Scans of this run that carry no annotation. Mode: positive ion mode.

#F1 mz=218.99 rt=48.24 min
95.050 (0.04)
96.116 (0.02)
105.045 (0.03)
132.000 (0.03)
136.931 (0.04)
141.001 (0.11)
154.942 (0.20)
172.952 (1.00)
190.963 (0.64)
195.967 (0.05)

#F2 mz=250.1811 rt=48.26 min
50.022 (0.04)
53.050 (0.05)
81.071 (0.06)
94.066 (0.08)
113.097 (0.06)
121.066 (0.07)
122.060 (0.95)
138.092 (0.23)
148.076 (0.37)
149.060 (0.93)
162.952 (0.06)
163.077 (0.09)
203.939 (0.10)
208.945 (0.07)
225.930 (0.06)
226.956 (0.33)
232.170 (1.00)
233.155 (0.07)

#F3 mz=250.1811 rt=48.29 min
57.071 (0.05)
67.961 (0.05)
69.997 (0.05)
77.022 (0.06)
81.071 (0.05)
98.024 (0.07)
108.045 (0.07)
121.066 (0.08)
122.060 (0.95)
123.044 (0.11)
138.092 (0.32)
148.076 (0.37)
149.060 (0.94)
168.941 (0.05)
187.149 (0.06)
203.939 (0.10)
204.175 (0.06)
205.159 (0.07)
208.944 (0.09)
226.955 (0.41)
232.169 (1.00)
250.182 (0.12)

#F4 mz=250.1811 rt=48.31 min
67.055 (0.06)
110.061 (0.08)
121.065 (0.10)
122.060 (0.95)
138.092 (0.34)
148.076 (0.48)
149.060 (1.00)
163.076 (0.13)
203.939 (0.10)
204.083 (0.06)
226.955 (0.36)
232.169 (0.95)
250.181 (0.09)

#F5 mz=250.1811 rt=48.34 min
94.066 (0.06)
115.046 (0.06)
121.066 (0.09)
122.060 (0.90)
123.045 (0.08)
134.162 (0.06)
138.091 (0.23)
148.076 (0.44)
149.060 (0.84)
163.076 (0.08)
203.939 (0.24)
204.174 (0.08)
208.944 (0.11)
226.955 (0.33)
232.170 (1.00)
233.155 (0.12)
250.180 (0.26)

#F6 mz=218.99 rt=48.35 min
57.055 (0.02)
95.050 (0.05)
136.932 (0.05)
141.000 (0.04)
154.942 (0.25)
172.952 (1.00)
190.963 (0.73)
195.969 (0.04)

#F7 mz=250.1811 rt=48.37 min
81.071 (0.08)
98.025 (0.07)
121.066 (0.07)
122.061 (0.73)
138.092 (0.37)
148.076 (0.46)
149.060 (1.00)
163.075 (0.10)
172.186 (0.08)
203.940 (0.13)
207.053 (0.07)
208.944 (0.14)
215.143 (0.08)
226.956 (0.41)
232.170 (0.87)
250.181 (0.15)

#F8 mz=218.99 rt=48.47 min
60.940 (0.03)
95.049 (0.07)
112.111 (0.04)
141.001 (0.06)
154.942 (0.27)
160.992 (0.03)
172.952 (1.00)
190.963 (0.76)
213.979 (0.06)

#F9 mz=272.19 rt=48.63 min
57.071 (0.14)
58.074 (0.04)
60.054 (0.03)
83.917 (0.03)
84.961 (0.04)
109.102 (0.04)
112.878 (0.03)
195.138 (1.00)
255.159 (0.33)

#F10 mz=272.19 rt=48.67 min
57.071 (0.17)
97.102 (0.03)
103.077 (0.04)
117.092 (0.03)
143.065 (0.04)
195.138 (1.00)
255.159 (0.50)

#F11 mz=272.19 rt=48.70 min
57.071 (0.08)
69.071 (0.04)
71.087 (0.04)
103.076 (0.06)
127.938 (0.04)
169.800 (0.04)
191.987 (0.03)
195.138 (1.00)
229.823 (0.03)
255.159 (0.44)

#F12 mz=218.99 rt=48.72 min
91.897 (0.03)
95.050 (0.05)
107.087 (0.03)
154.942 (0.20)
172.953 (1.00)
190.963 (0.67)
195.967 (0.04)
208.974 (0.03)

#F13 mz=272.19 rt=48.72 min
57.071 (0.08)
70.074 (0.04)
71.086 (0.04)
81.978 (0.04)
103.076 (0.07)
192.952 (0.04)
195.138 (1.00)
246.789 (0.04)
248.901 (0.04)
255.159 (0.43)

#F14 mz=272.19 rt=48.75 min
57.071 (0.10)
71.087 (0.04)
103.076 (0.06)
195.138 (1.00)
225.152 (0.05)
255.161 (0.36)

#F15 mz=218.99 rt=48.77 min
84.924 (0.03)
95.050 (0.04)
141.000 (0.10)
154.942 (0.18)
172.952 (1.00)
190.963 (0.61)
195.969 (0.05)

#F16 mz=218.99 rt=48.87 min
56.008 (0.03)
69.027 (0.02)
95.050 (0.05)
136.931 (0.04)
141.001 (0.04)
154.942 (0.22)
172.953 (1.00)
190.963 (0.60)
195.969 (0.04)

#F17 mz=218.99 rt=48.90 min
54.999 (0.02)
95.050 (0.03)
136.931 (0.04)
141.001 (0.03)
154.942 (0.18)
168.056 (0.03)
172.952 (1.00)
190.963 (0.71)
195.968 (0.04)

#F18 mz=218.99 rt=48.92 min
63.932 (0.03)
70.967 (0.03)
95.050 (0.04)
136.931 (0.04)
141.001 (0.08)
154.942 (0.24)
172.952 (1.00)
181.785 (0.03)
190.963 (0.60)
195.968 (0.05)
195.986 (0.03)

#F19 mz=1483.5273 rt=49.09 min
122.060 (0.20)
130.065 (0.18)
132.081 (0.06)
159.092 (1.00)
225.103 (0.08)
236.066 (0.05)
237.087 (0.08)
242.130 (0.05)
260.088 (0.06)
265.119 (0.06)
270.125 (0.05)
285.087 (0.05)
301.972 (0.05)
305.077 (0.23)
316.131 (0.08)
400.117 (0.04)
423.204 (0.22)
469.209 (0.16)
566.227 (0.05)
681.246 (0.17)
999.781 (0.05)
1004.534 (0.05)

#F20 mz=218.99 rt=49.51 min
64.904 (0.03)
69.962 (0.03)
95.925 (0.03)
108.101 (0.03)
136.931 (0.04)
141.001 (0.06)
154.942 (0.20)
172.952 (1.00)
182.016 (0.03)
184.142 (0.03)
190.963 (0.46)
195.968 (0.03)
213.980 (0.04)
214.208 (0.03)

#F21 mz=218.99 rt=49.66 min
56.945 (0.02)
95.050 (0.03)
136.932 (0.03)
138.089 (0.02)
141.001 (0.04)
154.942 (0.17)
172.952 (1.00)
190.963 (0.56)
195.969 (0.05)

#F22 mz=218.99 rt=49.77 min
154.941 (0.23)
169.138 (0.03)
172.952 (1.00)
190.963 (0.62)
195.969 (0.05)
213.980 (0.04)

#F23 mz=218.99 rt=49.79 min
75.029 (0.03)
84.976 (0.03)
99.062 (0.03)
103.034 (0.03)
136.931 (0.04)
141.000 (0.06)
154.941 (0.25)
172.952 (1.00)
190.963 (0.76)
195.969 (0.04)
212.004 (0.03)

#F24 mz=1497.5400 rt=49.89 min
122.060 (0.25)
130.066 (0.22)
132.081 (0.08)
159.092 (1.00)
170.060 (0.09)
225.103 (0.06)
237.087 (0.07)
259.071 (0.06)
265.119 (0.12)
285.087 (0.09)
305.077 (0.23)
330.146 (0.09)
400.116 (0.07)
423.204 (0.24)
469.208 (0.11)
500.875 (0.07)
566.223 (0.20)
569.204 (0.08)
674.122 (0.07)
681.249 (0.24)
749.353 (0.06)
1059.988 (0.06)

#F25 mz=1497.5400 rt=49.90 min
122.061 (0.17)
130.065 (0.23)
132.081 (0.10)
159.092 (1.00)
170.060 (0.10)
205.098 (0.04)
225.102 (0.06)
237.088 (0.05)
237.125 (0.06)
242.129 (0.04)
259.072 (0.05)
270.123 (0.05)
285.086 (0.10)
305.076 (0.24)
330.143 (0.11)
337.119 (0.05)
423.203 (0.24)
469.210 (0.13)
566.226 (0.19)
584.235 (0.11)
681.251 (0.21)
788.328 (0.05)

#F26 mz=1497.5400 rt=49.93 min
122.060 (0.25)
130.065 (0.28)
132.081 (0.15)
159.092 (1.00)
170.059 (0.08)
188.070 (0.10)
225.103 (0.12)
237.087 (0.11)
242.128 (0.07)
265.118 (0.12)
270.124 (0.08)
277.082 (0.11)
283.129 (0.09)
285.086 (0.08)
302.113 (0.08)
305.076 (0.24)
330.145 (0.17)
423.203 (0.26)
469.208 (0.14)
566.224 (0.19)
584.234 (0.12)
681.251 (0.20)

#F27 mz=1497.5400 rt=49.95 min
122.060 (0.27)
130.065 (0.32)
132.081 (0.07)
159.092 (1.00)
188.070 (0.10)
205.098 (0.07)
225.103 (0.13)
237.088 (0.08)
259.072 (0.08)
265.119 (0.15)
270.124 (0.07)
283.129 (0.08)
285.085 (0.13)
305.077 (0.24)
330.145 (0.17)
337.119 (0.09)
423.204 (0.34)
451.198 (0.09)
469.206 (0.13)
566.225 (0.21)
584.235 (0.09)
681.250 (0.20)

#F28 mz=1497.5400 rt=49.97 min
122.060 (0.30)
130.065 (0.31)
132.081 (0.09)
159.092 (1.00)
170.059 (0.09)
188.069 (0.08)
205.098 (0.07)
225.103 (0.12)
237.087 (0.14)
265.119 (0.13)
277.083 (0.08)
285.086 (0.09)
305.077 (0.19)
330.145 (0.15)
423.203 (0.30)
451.193 (0.09)
454.173 (0.07)
469.209 (0.11)
566.226 (0.23)
584.236 (0.11)
681.250 (0.21)
788.318 (0.08)

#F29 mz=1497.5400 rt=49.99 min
122.060 (0.25)
130.065 (0.29)
132.081 (0.12)
159.092 (1.00)
170.060 (0.08)
188.070 (0.09)
225.103 (0.13)
237.086 (0.12)
265.119 (0.15)
277.083 (0.08)
283.129 (0.07)
285.086 (0.12)
302.114 (0.07)
305.077 (0.26)
330.145 (0.11)
423.203 (0.26)
451.200 (0.09)
469.210 (0.17)
566.226 (0.21)
584.236 (0.12)
681.253 (0.19)
788.326 (0.07)

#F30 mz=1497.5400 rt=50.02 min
122.060 (0.25)
130.065 (0.29)
132.081 (0.12)
159.092 (1.00)
170.060 (0.08)
188.070 (0.09)
225.102 (0.12)
237.088 (0.10)
259.073 (0.09)
265.118 (0.13)
277.084 (0.10)
285.088 (0.09)
305.077 (0.30)
330.146 (0.14)
417.143 (0.07)
423.204 (0.25)
451.200 (0.09)
469.210 (0.11)
566.226 (0.20)
584.235 (0.09)
680.266 (0.07)
681.251 (0.20)

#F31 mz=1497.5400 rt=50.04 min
122.060 (0.28)
130.065 (0.26)
132.081 (0.05)
159.092 (1.00)
170.059 (0.09)
188.069 (0.08)
225.103 (0.10)
237.087 (0.12)
237.124 (0.05)
265.119 (0.13)
270.123 (0.07)
277.083 (0.08)
285.086 (0.12)
305.076 (0.25)
330.143 (0.15)
400.113 (0.05)
423.205 (0.27)
451.199 (0.10)
469.208 (0.11)
566.225 (0.24)
584.235 (0.09)
681.252 (0.24)

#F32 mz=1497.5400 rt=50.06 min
122.060 (0.22)
130.066 (0.26)
132.081 (0.07)
159.092 (1.00)
170.060 (0.05)
188.070 (0.14)
225.103 (0.17)
237.086 (0.05)
265.120 (0.08)
285.086 (0.08)
288.134 (0.06)
305.077 (0.22)
330.145 (0.14)
423.205 (0.31)
469.211 (0.05)
487.220 (0.05)
566.223 (0.15)
584.232 (0.06)
681.252 (0.16)
788.321 (0.06)
1082.679 (0.07)
1082.914 (0.06)

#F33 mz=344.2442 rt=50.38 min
77.893 (0.05)
137.168 (0.06)
165.034 (0.06)
238.216 (0.21)
256.227 (1.00)
280.227 (0.06)
298.238 (0.22)

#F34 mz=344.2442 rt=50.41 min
68.907 (0.05)
152.108 (0.06)
238.216 (0.37)
239.158 (0.05)
239.201 (0.06)
242.210 (0.05)
256.227 (1.00)
280.228 (0.08)
298.239 (0.25)
302.232 (0.09)

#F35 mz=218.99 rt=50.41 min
73.042 (0.03)
95.050 (0.04)
129.034 (0.03)
141.000 (0.04)
154.942 (0.26)
172.953 (1.00)
190.963 (0.63)
195.969 (0.04)

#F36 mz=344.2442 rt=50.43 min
116.117 (0.05)
152.108 (0.11)
180.820 (0.05)
238.216 (0.29)
256.227 (1.00)
264.773 (0.05)
280.227 (0.06)
298.238 (0.24)

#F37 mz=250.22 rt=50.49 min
57.050 (0.03)
58.047 (0.03)
77.937 (0.04)
110.061 (0.03)
123.968 (0.03)
166.989 (0.04)
203.939 (0.16)
208.945 (0.06)
226.954 (0.29)
250.217 (1.00)

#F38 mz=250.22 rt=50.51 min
54.955 (0.03)
96.983 (0.03)
203.938 (0.13)
208.943 (0.04)
219.974 (0.03)
226.954 (0.23)
250.217 (1.00)

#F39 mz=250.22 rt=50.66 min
73.992 (0.02)
76.060 (0.02)
99.052 (0.02)
108.124 (0.02)
110.061 (0.02)
203.938 (0.11)
208.944 (0.04)
226.954 (0.15)
232.947 (0.02)
250.217 (1.00)

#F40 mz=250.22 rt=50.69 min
159.151 (0.02)
160.021 (0.02)
203.939 (0.10)
208.945 (0.03)
226.955 (0.12)
243.305 (0.02)
250.216 (1.00)

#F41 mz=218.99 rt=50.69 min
62.910 (0.03)
66.955 (0.02)
69.054 (0.03)
95.050 (0.04)
111.878 (0.03)
130.099 (0.03)
138.961 (0.03)
141.001 (0.05)
149.172 (0.03)
154.942 (0.19)
172.953 (1.00)
190.963 (0.62)
195.968 (0.04)
213.979 (0.04)

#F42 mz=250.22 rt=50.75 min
60.901 (0.04)
77.046 (0.04)
140.867 (0.05)
203.938 (0.17)
208.944 (0.17)
226.955 (0.21)
250.217 (1.00)

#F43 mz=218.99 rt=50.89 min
95.050 (0.03)
97.131 (0.03)
141.001 (0.06)
149.062 (0.03)
154.942 (0.19)
168.047 (0.02)
172.952 (1.00)
190.963 (0.54)
195.969 (0.04)
213.978 (0.03)

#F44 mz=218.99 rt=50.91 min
58.912 (0.02)
73.908 (0.03)
136.932 (0.03)
141.000 (0.04)
148.887 (0.03)
154.941 (0.23)
172.952 (1.00)
190.963 (0.66)
195.968 (0.04)

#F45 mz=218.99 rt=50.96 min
59.018 (0.02)
65.907 (0.03)
95.050 (0.04)
128.850 (0.03)
141.001 (0.04)
146.812 (0.04)
154.062 (0.03)
154.942 (0.24)
168.054 (0.03)
172.953 (1.00)
190.963 (0.66)

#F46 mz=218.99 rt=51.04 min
68.078 (0.03)
68.945 (0.03)
95.050 (0.04)
136.933 (0.04)
141.000 (0.05)
154.942 (0.21)
172.952 (1.00)
190.963 (0.75)
195.968 (0.04)

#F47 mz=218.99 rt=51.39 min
95.050 (0.04)
141.002 (0.06)
154.943 (0.23)
172.952 (1.00)
190.963 (0.74)

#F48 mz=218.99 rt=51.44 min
136.931 (0.04)
141.001 (0.04)
154.942 (0.19)
172.952 (1.00)
185.792 (0.03)
189.150 (0.03)
190.963 (0.57)
195.968 (0.03)

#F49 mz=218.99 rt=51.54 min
95.050 (0.03)
136.932 (0.04)
141.001 (0.03)
154.942 (0.26)
172.953 (1.00)
174.958 (0.03)
190.963 (0.65)
193.881 (0.03)
195.968 (0.04)
206.214 (0.03)

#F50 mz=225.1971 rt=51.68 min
52.940 (0.04)
57.071 (0.11)
71.087 (0.12)
75.017 (0.06)
78.089 (0.06)
85.102 (0.06)
100.113 (0.10)
137.972 (0.07)
160.988 (0.06)
199.130 (0.07)
205.824 (0.05)
225.196 (1.00)

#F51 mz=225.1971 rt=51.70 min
57.071 (0.29)
71.087 (0.12)
100.113 (0.17)
101.951 (0.09)
160.987 (0.09)
178.998 (0.09)
225.197 (1.00)

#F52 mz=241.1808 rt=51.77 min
55.055 (0.06)
57.071 (0.08)
67.055 (0.13)
69.071 (0.10)
71.087 (0.06)
81.071 (0.14)
87.945 (0.06)
95.086 (0.33)
97.102 (0.09)
107.087 (0.10)
109.102 (0.15)
121.102 (0.12)
141.091 (0.30)
149.133 (0.16)
155.107 (0.13)
157.087 (0.09)
167.108 (0.32)
171.102 (0.38)
183.139 (0.07)
185.117 (0.35)
223.169 (1.00)
241.181 (0.10)

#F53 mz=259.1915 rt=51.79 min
57.071 (0.09)
69.071 (0.20)
71.086 (0.09)
81.071 (0.32)
93.071 (0.09)
95.086 (0.36)
107.086 (0.11)
109.102 (0.29)
121.101 (0.08)
123.117 (0.10)
141.091 (0.26)
153.091 (0.10)
155.107 (0.22)
157.086 (0.13)
167.108 (0.43)
171.101 (0.55)
185.118 (0.23)
187.149 (0.10)
223.169 (1.00)
225.887 (0.26)
235.869 (0.08)
241.181 (0.11)

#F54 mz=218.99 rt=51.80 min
80.949 (0.03)
95.050 (0.05)
136.931 (0.04)
154.942 (0.19)
172.953 (1.00)
190.963 (0.61)
195.968 (0.07)

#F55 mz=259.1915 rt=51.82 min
57.071 (0.18)
67.055 (0.24)
69.071 (0.07)
71.087 (0.07)
81.071 (0.31)
83.087 (0.17)
95.086 (0.40)
107.086 (0.08)
109.101 (0.31)
123.082 (0.08)
123.117 (0.14)
141.091 (0.31)
149.133 (0.08)
155.107 (0.18)
157.087 (0.16)
167.107 (0.29)
171.102 (0.54)
181.123 (0.08)
185.117 (0.37)
223.170 (1.00)
225.888 (0.19)
241.181 (0.16)

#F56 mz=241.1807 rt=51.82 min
67.055 (0.07)
69.071 (0.16)
81.071 (0.16)
83.087 (0.09)
95.086 (0.31)
99.045 (0.17)
107.087 (0.08)
109.102 (0.20)
123.081 (0.07)
129.056 (0.08)
135.117 (0.06)
141.092 (0.23)
149.133 (0.09)
153.092 (0.16)
155.107 (0.21)
157.087 (0.18)
167.107 (0.35)
171.102 (0.39)
181.124 (0.15)
185.118 (0.35)
223.169 (1.00)
241.181 (0.15)

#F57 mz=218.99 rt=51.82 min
50.001 (0.02)
95.050 (0.04)
105.046 (0.04)
136.931 (0.04)
141.001 (0.06)
154.941 (0.23)
172.952 (1.00)
190.963 (0.66)
195.970 (0.05)

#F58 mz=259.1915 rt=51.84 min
57.071 (0.08)
67.055 (0.18)
69.071 (0.14)
81.071 (0.30)
83.086 (0.15)
95.086 (0.43)
99.045 (0.07)
107.086 (0.16)
109.102 (0.26)
127.076 (0.14)
129.055 (0.08)
141.092 (0.25)
149.133 (0.13)
155.107 (0.22)
157.087 (0.14)
167.107 (0.33)
171.102 (0.45)
181.123 (0.13)
185.117 (0.32)
187.149 (0.07)
223.169 (1.00)
241.180 (0.15)

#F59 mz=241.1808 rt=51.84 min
67.055 (0.21)
69.071 (0.07)
81.071 (0.22)
83.086 (0.08)
95.086 (0.35)
99.045 (0.07)
107.086 (0.07)
109.102 (0.21)
121.102 (0.15)
129.055 (0.07)
141.091 (0.26)
149.133 (0.07)
153.092 (0.09)
155.106 (0.27)
157.086 (0.17)
167.107 (0.26)
171.102 (0.51)
181.123 (0.08)
185.117 (0.32)
205.159 (0.07)
223.169 (1.00)
241.181 (0.21)

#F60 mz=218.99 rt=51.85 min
50.922 (0.02)
57.065 (0.03)
58.986 (0.02)
66.965 (0.03)
90.885 (0.03)
94.014 (0.03)
95.049 (0.04)
136.932 (0.04)
154.941 (0.23)
172.952 (1.00)
190.963 (0.63)

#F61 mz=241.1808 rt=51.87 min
55.055 (0.07)
67.055 (0.16)
69.071 (0.20)
81.071 (0.21)
83.086 (0.15)
93.071 (0.07)
95.086 (0.36)
107.086 (0.13)
109.102 (0.27)
121.102 (0.08)
141.092 (0.25)
149.133 (0.08)
153.091 (0.14)
155.107 (0.20)
157.086 (0.18)
167.107 (0.33)
169.123 (0.06)
171.102 (0.41)
181.123 (0.15)
185.117 (0.31)
223.169 (1.00)
241.180 (0.24)

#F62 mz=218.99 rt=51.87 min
141.001 (0.06)
154.942 (0.21)
172.952 (1.00)
190.963 (0.68)
195.969 (0.04)
210.818 (0.03)

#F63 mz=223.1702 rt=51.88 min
133.102 (0.14)
149.024 (1.00)
199.998 (0.19)
217.078 (0.15)
223.170 (0.74)

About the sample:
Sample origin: Streptomyces coelicolor
Mass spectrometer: Diones UltiMate 3000
Preparation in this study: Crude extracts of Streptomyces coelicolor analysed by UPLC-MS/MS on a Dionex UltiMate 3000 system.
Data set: Streptomyces data August 2019
